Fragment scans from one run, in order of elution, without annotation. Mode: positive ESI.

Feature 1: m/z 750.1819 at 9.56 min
m/z (Th)	INTENSITY
87.0515	39
89.0678	22
99.0873	51
115.0821	57
117.0975	100
133.0925	44
144.0831	24
157.1281	55
166.0967	22
175.1379	81
177.1179	35
233.1776	40
363.2006	17
389.2485	27
393.2116	18
435.2570	17
447.2894	31
463.2901	18
505.3331	22
521.3353	18
563.3745	24
565.3557	17
621.4190	30
651.4299	18
679.4588	18
681.4433	19
695.4550	19
711.4500	23
725.4697	22
737.5021	17
739.4896	17
746.4885	55
746.8279	88
747.1566	65
747.4908	50
747.8283	27

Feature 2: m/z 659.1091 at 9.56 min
m/z (Th)	INTENSITY
87.0511	3
99.0878	3
115.0807	3
117.0971	8
133.0921	6
157.1282	3
175.1383	8
177.1169	3
233.1797	4
313.2034	4
331.2107	3
363.2037	3
367.2266	3
371.2406	3
389.2550	6
419.2646	3
425.2645	3
447.2940	8
454.2858	3
491.3219	3
505.3346	8
512.3319	2
537.3283	3
563.3777	5
595.3696	3
621.4205	5
651.4304	3
653.4131	4
656.4173	3
659.1077	100

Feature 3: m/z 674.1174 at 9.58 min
m/z (Th)	INTENSITY
99.0869	7
115.0805	5
117.0973	17
133.0924	8
157.1098	5
157.1266	5
175.1377	11
233.1787	5
313.2042	6
331.2123	6
349.1856	8
371.2440	6
389.2493	15
407.2268	7
409.2705	6
418.2563	6
447.2895	20
465.2697	5
476.3018	7
505.3323	19
523.3116	5
534.3426	6
563.3751	17
564.3784	6
581.3540	6
592.3837	5
621.4185	12
639.3951	9
674.1178	100

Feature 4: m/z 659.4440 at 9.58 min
m/z (Th)	INTENSITY
99.0865	5
115.0821	4
117.0975	13
133.0918	6
157.1284	5
175.1391	11
177.1184	4
186.1291	4
233.1799	4
305.1602	4
313.2019	5
331.2144	6
363.2024	4
389.2543	11
390.2587	4
425.2632	6
447.2943	14
448.3004	5
454.2838	6
483.3065	6
491.3205	4
505.3369	12
512.3276	6
537.3253	4
541.3486	5
563.3784	12
595.3701	5
621.4142	8
653.4077	7
659.4421	100

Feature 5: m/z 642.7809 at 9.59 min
m/z (Th)	INTENSITY
99.0875	26
115.0811	27
117.0980	61
133.0916	31
157.1275	45
175.1383	46
233.1777	18
371.2417	21
377.2156	21
389.2547	37
419.2656	21
432.2740	24
447.2927	43
461.2896	23
463.2902	23
477.3037	18
505.3347	46
519.3369	18
563.3790	38
621.4222	36
637.4169	17
639.1686	33
639.4225	100
639.6625	48
639.7607	75
639.9163	27
640.0906	41
640.4193	51
640.9160	31

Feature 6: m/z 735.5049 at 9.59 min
m/z (Th)	INTENSITY
87.0508	18
89.0673	18
99.0872	34
115.0814	40
117.0968	63
133.0922	42
144.0829	13
157.1279	41
175.1385	56
177.1175	28
233.1779	29
349.1858	15
363.2015	13
405.2513	14
419.2637	14
447.2903	23
463.2882	14
468.3073	13
469.2917	13
477.3015	15
521.3339	16
609.3856	15
621.4117	14
637.4111	15
667.4308	15
695.4597	16
709.4643	17
711.4432	14
725.4648	18
731.8167	27
732.1489	68
732.4851	100
732.7442	22
732.8164	35
732.9946	21
733.1604	20

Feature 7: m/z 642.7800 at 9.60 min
m/z (Th)	INTENSITY
87.0516	29
99.0876	31
115.0817	32
117.0977	100
133.0927	37
151.0903	24
157.1267	38
175.1378	54
233.1785	33
313.2013	28
377.2171	29
380.2488	28
389.2524	73
403.2539	24
432.2751	37
435.2594	35
447.2951	81
461.2921	35
493.3009	26
505.3350	51
506.3446	25
519.3376	26
563.3791	54
609.3820	43
621.4172	42
639.1640	31
639.4222	89
639.6653	43
639.7561	55
640.0945	43
640.4165	44
640.9176	31

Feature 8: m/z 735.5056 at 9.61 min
m/z (Th)	INTENSITY
87.0518	25
89.0662	20
99.0874	33
115.0826	33
117.0973	68
133.0920	52
144.0831	32
157.1273	36
175.1384	54
177.1189	36
233.1782	26
389.2474	21
391.2338	15
405.2490	15
407.2315	16
447.2876	17
463.2889	18
477.3007	14
491.3182	18
505.3330	22
535.3430	19
563.3764	20
593.3851	18
607.4011	16
621.4180	18
651.4280	15
665.4443	17
679.4618	15
683.4205	15
731.8109	64
732.1481	100
732.4860	98
732.7474	24
732.8184	23
732.9936	20
733.2510	15

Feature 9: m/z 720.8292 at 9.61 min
m/z (Th)	INTENSITY
87.0514	36
89.0681	22
99.0863	36
115.0821	25
117.0974	75
133.0912	54
144.0831	17
151.0899	19
157.1273	23
175.1378	49
177.1182	31
233.1797	35
349.1868	22
361.2232	19
405.2499	21
419.2640	17
449.2766	24
463.2868	19
477.3019	18
505.3313	27
563.3738	18
579.3712	18
593.3901	19
623.3978	21
637.4150	19
651.4265	18
667.4203	19
681.4377	18
695.4528	22
711.4519	23
717.1349	19
717.4764	78
717.8117	100
718.1432	52
718.4739	34
718.7964	18

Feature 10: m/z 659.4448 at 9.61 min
m/z (Th)	INTENSITY
117.0970	13
133.0911	6
157.1110	4
157.1270	6
173.1027	5
175.1376	9
186.1282	5
233.1795	6
305.1625	5
313.2023	6
331.2089	6
363.2002	5
367.2235	5
371.2435	5
389.2536	15
396.2404	6
409.2712	5
421.2426	5
425.2674	7
447.2944	15
448.3015	5
454.2852	6
483.3035	6
505.3369	12
506.3426	5
512.3301	6
537.3230	5
563.3751	10
570.3699	5
595.3674	4
621.4182	10
622.4220	5
653.4082	7
659.4419	100

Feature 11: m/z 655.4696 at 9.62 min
m/z (Th)	INTENSITY
89.0675	9
99.0871	7
115.0817	9
117.0972	24
133.0925	10
157.1287	10
173.1035	7
175.1379	20
177.1190	8
233.1795	10
305.1602	9
313.2040	11
363.2003	10
371.2436	6
389.2531	22
396.2447	8
421.2422	7
425.2669	8
438.2912	7
447.2957	26
448.3007	6
483.3063	11
483.8085	7
505.3372	18
506.3375	7
512.3275	8
537.3235	7
541.3485	10
563.3771	20
595.3681	10
621.4201	12
629.4172	7
629.7548	9
653.4279	93
653.7645	100

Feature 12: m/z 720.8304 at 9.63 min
m/z (Th)	INTENSITY
87.0511	40
89.0666	36
99.0873	64
115.0821	38
117.0976	100
133.0914	51
157.1278	39
175.1386	63
177.1178	31
233.1808	37
347.2076	18
363.2003	21
389.2497	27
391.2314	19
405.2495	18
419.2632	21
433.2780	18
447.2926	35
477.3044	21
505.3332	30
535.3447	22
563.3735	27
579.3731	18
621.4203	24
623.4037	19
651.4269	21
653.4169	18
667.4293	20
679.4622	23
681.4426	22
709.4705	20
717.1356	40
717.4761	89
717.8068	81
718.1415	40
718.4786	32

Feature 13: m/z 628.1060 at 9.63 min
m/z (Th)	INTENSITY
87.0514	40
115.0814	50
117.0975	91
133.0924	45
157.1287	49
175.1386	86
233.1805	50
331.2143	37
389.2549	70
391.2307	34
410.2640	36
447.2946	89
449.2770	44
468.2976	41
505.3331	100
507.3179	36
563.3762	60
565.3627	36
607.4030	31
621.4187	55
623.3965	42
624.7516	78
625.0857	82
625.4210	71
625.7559	31
626.4208	75

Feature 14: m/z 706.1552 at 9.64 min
m/z (Th)	INTENSITY
87.0517	16
89.0674	17
99.0872	20
115.0820	21
117.0974	76
133.0931	37
157.1279	28
175.1388	56
177.1165	23
233.1775	20
313.2028	15
389.2509	17
403.2488	16
405.2465	15
419.2651	15
447.2912	20
461.2917	15
463.2924	20
477.3058	18
505.3304	18
535.3495	19
563.3719	18
593.3870	18
637.4131	17
651.4314	20
653.4183	18
667.4253	17
681.4392	16
695.4555	21
702.7975	64
703.1349	100
703.4702	53
703.7980	36

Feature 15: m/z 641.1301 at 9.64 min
m/z (Th)	INTENSITY
117.0974	31
133.0922	24
157.1275	20
175.1379	28
186.1302	11
313.2031	12
319.1764	15
331.2142	15
371.2439	11
377.2162	17
389.2540	44
403.2543	15
409.2724	13
432.2733	19
435.2589	20
447.2951	40
461.2895	13
490.3145	19
493.3004	15
505.3361	37
551.3424	14
563.3768	29
609.3829	14
621.4182	24
637.6843	19
637.9347	12
638.7542	100
638.9139	16
639.0896	96
639.1666	27
639.4221	81

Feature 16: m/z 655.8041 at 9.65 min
m/z (Th)	INTENSITY
99.0871	4
115.0810	4
117.0977	12
133.0914	5
157.1279	6
175.1376	10
177.1196	4
186.1297	4
233.1794	5
313.2028	5
331.2112	4
363.2001	6
367.2244	5
389.2545	13
425.7671	4
438.2875	4
447.2945	16
448.2975	5
454.2859	5
483.3060	7
505.3345	9
512.3309	4
537.3304	4
563.3777	12
595.3676	4
621.4207	7
629.4218	4
629.7543	8
630.0976	8
653.4297	87
653.7650	100
654.0982	61

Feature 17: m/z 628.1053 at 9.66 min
m/z (Th)	INTENSITY
89.0675	27
99.0874	28
115.0820	31
117.0974	77
157.1266	30
175.1379	45
233.1788	34
313.2000	31
331.2125	32
333.1911	31
371.2424	27
389.2550	100
391.2346	39
409.2706	27
410.2613	31
439.2835	40
447.2932	91
448.2987	27
449.2727	40
468.3042	30
497.3249	26
505.3398	93
507.3172	41
563.3787	68
565.3607	41
621.4180	65
623.3967	54
624.4042	30
624.7451	45
625.0828	53
625.4120	30
626.4264	56

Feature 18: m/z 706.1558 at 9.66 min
m/z (Th)	INTENSITY
87.0508	31
89.0676	39
99.0877	53
115.0822	38
117.0981	100
133.0917	46
157.1271	51
166.0959	23
175.1384	71
177.1170	32
233.1793	36
389.2517	48
393.2162	23
410.2603	19
439.2838	21
447.2926	47
505.3344	38
521.3359	20
563.3767	35
621.4191	32
625.3813	20
651.4341	20
667.4328	22
679.4601	20
683.4255	22
697.4361	19
702.4632	33
702.7983	82
703.1335	89
703.4715	60
703.8041	33

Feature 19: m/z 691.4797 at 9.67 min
m/z (Th)	INTENSITY
87.0522	11
89.0671	17
99.0863	12
115.0811	21
117.0973	38
133.0931	23
157.1287	25
175.1379	37
177.1171	16
233.1795	17
377.2188	10
389.2461	11
419.2663	16
447.2906	13
453.2964	14
461.2912	11
463.2888	11
505.3358	13
535.3420	13
609.3879	13
621.4121	10
637.4138	13
651.4321	11
679.4608	13
681.4405	15
688.1242	61
688.4606	100
688.7925	57
689.1285	32
689.4567	18
691.4720	21

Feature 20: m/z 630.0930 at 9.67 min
m/z (Th)	INTENSITY
117.0972	11
157.1120	4
175.1389	9
233.1799	6
313.2044	4
333.1951	5
371.2434	5
380.2495	4
381.2399	4
389.2524	15
391.2355	7
409.2715	5
410.2623	6
439.2808	7
447.2960	14
448.2974	5
449.2802	5
468.3011	7
497.3206	5
505.3376	15
507.3124	4
526.3437	6
563.3794	12
564.3849	5
565.3560	4
621.4175	11
623.4052	8
626.6803	7
626.9257	7
627.1769	4
627.9122	11
628.1602	10
628.4145	12
630.0931	100

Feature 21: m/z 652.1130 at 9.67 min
m/z (Th)	INTENSITY
99.0871	60
115.0816	40
117.0970	87
133.0919	40
157.1108	34
157.1253	38
175.1382	72
177.1169	29
186.1305	26
233.1814	35
313.2017	33
331.2109	30
371.2400	31
380.2458	26
389.2576	74
409.2677	25
447.2932	83
505.3345	65
521.3014	27
563.3760	54
595.3707	28
621.4257	51
629.4228	97
629.7568	100
630.0905	75
630.4335	37
648.6951	32
648.7604	37
649.1022	25
649.4288	42
649.9243	34
650.1694	38
650.4208	38

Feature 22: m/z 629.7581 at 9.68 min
m/z (Th)	INTENSITY
87.0512	3
117.0971	7
133.0929	3
157.1086	3
175.1388	5
186.1291	3
233.1796	3
313.2027	5
331.2159	4
333.1922	3
371.2442	3
380.2492	3
389.2538	10
391.2354	3
409.2697	3
410.2600	4
429.2865	3
438.2910	3
439.2816	3
447.2945	10
449.2769	4
468.3025	3
497.3233	3
503.3197	3
505.3378	8
507.3185	4
563.3790	7
565.3543	3
621.4182	6
623.3970	5
626.6760	5
626.9261	4
627.1846	3
627.9128	3
628.1612	6
629.7583	100

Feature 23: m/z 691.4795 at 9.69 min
m/z (Th)	INTENSITY
87.0505	24
89.0674	20
99.0862	32
115.0814	40
117.0973	85
133.0926	52
157.1279	46
175.1386	66
177.1183	23
233.1789	37
371.2438	24
389.2514	27
391.2337	28
405.2463	28
419.2621	19
433.2807	24
446.2876	20
447.2964	46
477.3030	25
505.3328	42
549.3625	22
563.3749	31
565.3604	20
609.3856	20
621.4183	25
679.4583	24
681.4407	22
687.7868	21
688.1232	84
688.4583	100
688.7932	62
689.1235	27
691.4764	20

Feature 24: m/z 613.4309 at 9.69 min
m/z (Th)	INTENSITY
99.0885	36
115.0822	25
117.0972	66
133.0925	36
157.1284	39
175.1384	55
233.1783	37
313.2009	34
331.2147	39
371.2414	33
388.2490	37
389.2558	72
405.2509	40
417.2644	27
446.2921	31
447.2953	100
448.2973	28
463.2905	35
475.3106	29
505.3387	94
521.3324	37
533.3572	23
563.3792	63
579.3741	30
610.0715	29
610.4062	34
611.3950	44

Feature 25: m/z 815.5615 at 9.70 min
m/z (Th)	INTENSITY
99.0877	2
115.0818	2
117.0971	6
157.1093	3
157.1284	4
175.1381	6
186.1301	5
215.1505	2
233.1789	4
273.1927	1
313.2032	3
331.2126	2
371.2450	2
389.2542	7
390.2621	1
447.2965	8
448.2971	2
505.3369	8
506.3419	2
563.3777	8
564.3797	3
621.4185	8
622.4258	3
679.4650	6
680.4682	3
737.5040	5
738.5075	2
764.1964	1
764.5292	1
795.5471	5
796.5490	2
812.8932	9
813.2285	14
813.5618	8
813.9000	5
815.5641	100

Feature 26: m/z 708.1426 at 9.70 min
m/z (Th)	INTENSITY
99.0881	8
115.0816	4
117.0972	10
133.0923	7
157.1279	6
175.1381	9
177.1188	5
233.1822	5
313.2030	5
380.2472	4
389.2536	11
393.2116	6
411.2531	5
433.2804	4
438.2874	4
440.2701	7
447.2953	14
451.2575	4
469.2946	4
498.3135	5
505.3348	11
527.3334	7
556.3536	4
563.3760	11
585.3727	4
621.4196	8
625.3784	4
679.4622	8
680.4617	5
683.4177	5
708.1415	100

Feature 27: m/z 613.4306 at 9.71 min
m/z (Th)	INTENSITY
99.0877	27
117.0975	81
133.0930	34
157.1094	25
157.1294	36
175.1383	56
233.1820	26
313.2030	47
331.2126	37
347.2083	27
371.2465	26
388.2459	36
389.2534	86
405.2485	40
417.2684	26
446.2872	29
446.7914	29
447.2957	98
448.2974	35
463.2946	35
475.3103	25
504.3327	29
505.3353	100
521.3325	29
563.3786	73
579.3724	39
610.0787	35
610.4098	30
611.3934	46

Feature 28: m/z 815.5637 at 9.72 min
m/z (Th)	INTENSITY
81.0387	1
87.0501	1
99.0871	2
115.0818	2
117.0976	7
157.1096	3
157.1281	3
175.1384	6
186.1301	4
215.1500	2
233.1787	3
244.1708	2
313.2035	2
331.2141	2
389.2547	7
447.2957	8
448.3007	2
503.3240	1
505.3362	8
506.3426	2
563.3802	7
564.3813	3
621.4222	8
622.4260	3
679.4622	7
680.4688	2
737.5044	5
738.5088	2
764.5302	1
795.5480	4
796.5499	2
812.8956	12
813.2288	14
813.5617	12
813.8964	5
815.5642	100

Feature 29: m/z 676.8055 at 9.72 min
m/z (Th)	INTENSITY
87.0509	25
89.0668	21
99.0878	31
115.0827	24
117.0975	68
133.0924	39
157.1281	31
175.1378	57
233.1803	25
389.2532	34
405.2474	18
433.2804	22
447.2963	37
505.3385	34
535.3452	21
563.3804	31
607.4054	19
621.4194	31
637.4147	20
651.4296	23
673.1129	22
673.4545	56
673.7808	87
673.9576	73
674.1216	60
674.2088	92
674.4592	100
674.7105	44
674.7687	19
674.9645	24

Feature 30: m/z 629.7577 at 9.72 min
m/z (Th)	INTENSITY
115.0820	3
117.0974	7
133.0933	3
157.1293	3
175.1374	4
177.1161	3
233.1779	3
313.2024	4
333.1956	3
381.2406	4
389.2546	11
391.2317	4
410.2605	3
438.2895	4
439.2817	4
447.2965	9
449.2765	5
505.3361	8
506.3394	3
507.3128	4
555.3657	3
563.3842	8
565.3581	4
621.4185	5
623.4002	5
626.4260	4
626.6777	9
626.9247	6
627.1840	3
627.9091	5
628.1656	4
629.7571	100

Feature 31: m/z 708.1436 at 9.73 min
m/z (Th)	INTENSITY
87.0511	4
99.0870	6
117.0972	13
133.0917	5
175.1388	9
177.1197	4
233.1803	5
313.2044	5
331.2113	5
371.2436	4
382.2321	4
389.2526	11
393.2124	9
411.2475	6
438.2878	4
440.2710	7
447.2927	12
469.2914	5
498.3127	8
505.3378	12
527.3339	7
563.3777	12
585.3762	4
614.4007	4
621.4208	10
622.4221	4
625.3801	6
679.4631	9
680.4689	4
683.4243	6
708.1413	100

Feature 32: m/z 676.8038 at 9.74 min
m/z (Th)	INTENSITY
87.0510	21
89.0677	29
99.0874	33
115.0818	27
117.0981	91
133.0931	43
157.1101	21
157.1282	40
175.1377	48
177.1197	22
186.1305	22
233.1802	35
363.2030	30
389.2533	47
421.2442	21
425.2666	24
433.2802	32
447.2950	64
477.3034	22
483.3098	28
491.3201	21
505.3377	62
563.3738	49
607.4038	22
621.4210	53
653.4117	29
673.1136	25
673.4503	69
673.7833	53
673.9575	89
674.1223	40
674.2078	100
674.4571	94
674.7089	45
674.9591	24

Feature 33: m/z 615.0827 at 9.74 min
m/z (Th)	INTENSITY
115.0818	3
117.0972	9
157.1285	4
175.1378	4
313.2031	4
331.2105	3
347.2102	4
371.2417	3
380.2480	4
388.2489	3
389.2564	8
405.2523	4
409.2709	3
417.2703	3
429.2833	3
438.2896	3
446.2848	4
447.2950	10
463.2876	3
475.3077	4
475.8115	3
503.3215	3
504.3286	3
505.3364	9
521.3295	4
563.3784	7
579.3760	3
611.8947	3
615.0818	100

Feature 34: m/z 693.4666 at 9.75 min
m/z (Th)	INTENSITY
87.0510	5
89.0675	4
99.0872	6
115.0811	4
117.0980	11
133.0916	5
175.1383	8
233.1810	4
313.2040	5
331.2114	5
349.1870	7
360.2159	4
371.2442	4
389.2497	13
407.2274	6
409.2704	4
418.2563	6
433.2791	4
447.2917	17
448.2982	4
476.3002	4
505.3318	13
505.8207	4
506.3355	4
563.3775	13
564.3767	4
621.4163	11
622.4208	4
639.3940	5
679.4619	8
680.4641	5
693.4656	100

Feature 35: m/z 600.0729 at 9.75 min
m/z (Th)	INTENSITY
99.0864	2
117.0973	5
157.1290	2
175.1394	3
233.1788	1
313.2026	3
331.2127	3
351.2308	2
361.2238	3
366.2337	2
371.2430	3
380.2467	2
389.2548	7
395.2529	3
419.2651	3
424.2788	3
447.2962	9
453.2992	4
467.3023	2
477.3076	4
482.3164	2
505.3344	4
506.3370	2
511.3377	2
535.3556	2
563.3778	4
564.3748	2
569.3816	2
593.3878	3
600.0724	100

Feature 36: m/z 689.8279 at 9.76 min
m/z (Th)	INTENSITY
99.0876	11
115.0818	8
117.0979	33
133.0921	10
157.1090	8
157.1278	13
175.1384	22
177.1173	9
186.1307	10
233.1809	15
313.2042	10
331.2146	9
349.1868	11
380.2502	10
389.2507	21
407.2268	9
409.2707	9
418.2614	8
438.2916	8
447.2932	36
476.3002	9
505.3333	26
523.3118	10
563.3765	28
564.3737	9
581.3538	8
621.4189	24
639.3936	12
663.7784	15
664.1163	12
679.4592	22
687.4534	93
687.7881	100
688.1243	70

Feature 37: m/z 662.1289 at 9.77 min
m/z (Th)	INTENSITY
87.0510	38
99.0867	61
115.0819	36
117.0976	100
133.0922	43
157.1285	35
175.1377	73
233.1804	36
313.2028	28
331.2124	28
377.2170	32
389.2547	62
432.2740	39
433.2815	31
435.2585	37
447.2959	84
461.2904	31
463.2899	31
491.3183	32
493.3027	39
505.3379	77
551.3435	29
563.3769	51
593.3907	36
607.4047	31
609.3838	40
621.4183	54
658.7711	81
659.1069	94
659.4379	45
659.7790	31

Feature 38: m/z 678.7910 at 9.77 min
m/z (Th)	INTENSITY
99.0872	5
117.0968	10
133.0918	6
157.1278	6
173.1039	5
175.1374	9
186.1294	5
233.1779	5
313.2024	6
363.2036	5
371.2433	4
380.2510	6
389.2533	11
396.2425	5
409.2723	4
425.2653	7
438.2880	5
447.2947	13
454.2855	7
467.3105	4
479.2838	4
483.3068	7
505.3371	13
506.3415	4
537.3265	4
541.3530	4
563.3779	9
595.3671	5
621.4197	10
653.4105	7
675.4492	11
675.6872	5
675.9482	9
676.4485	6
678.7900	100

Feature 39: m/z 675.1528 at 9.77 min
m/z (Th)	INTENSITY
115.0812	16
117.0976	47
133.0927	18
157.1279	24
175.1388	35
186.1288	14
233.1796	27
313.2026	19
363.2029	22
380.2504	14
389.2517	37
396.2465	18
409.2700	15
421.2443	17
438.2897	15
447.2945	45
454.2905	25
479.2852	17
483.3065	18
505.3357	36
512.3273	19
537.3275	17
541.3467	15
563.3797	35
570.3723	17
621.4202	29
653.4090	24
672.7792	94
673.1106	97
673.4485	100

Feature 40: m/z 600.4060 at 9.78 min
m/z (Th)	INTENSITY
115.0813	2
117.0970	5
175.1388	3
233.1766	2
313.2028	3
328.2112	2
331.2102	3
351.2288	2
361.2207	3
371.2429	2
375.2417	2
389.2552	6
395.2540	3
395.7575	2
409.2722	3
419.2639	3
424.2801	3
438.2847	2
438.7946	2
447.2949	9
448.2961	2
453.2982	4
453.8020	2
477.3073	5
482.3165	6
503.3247	2
505.3365	5
506.3358	2
535.3439	3
540.3637	2
563.3752	5
593.3855	3
600.4070	100

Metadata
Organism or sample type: Mus musculus
Acquired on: impact
Sample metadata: extract: 50% methanol; health: Chagas disease (infected); time: day 35 post-infection; method: LC-MS C18 positive ESI, maXis Impact; infection phase: post; latitude and longitude as deposited: 32.84 N, 117.26 W; treatment: Trypanosoma cruzi infection (CL+Luc); material: feces
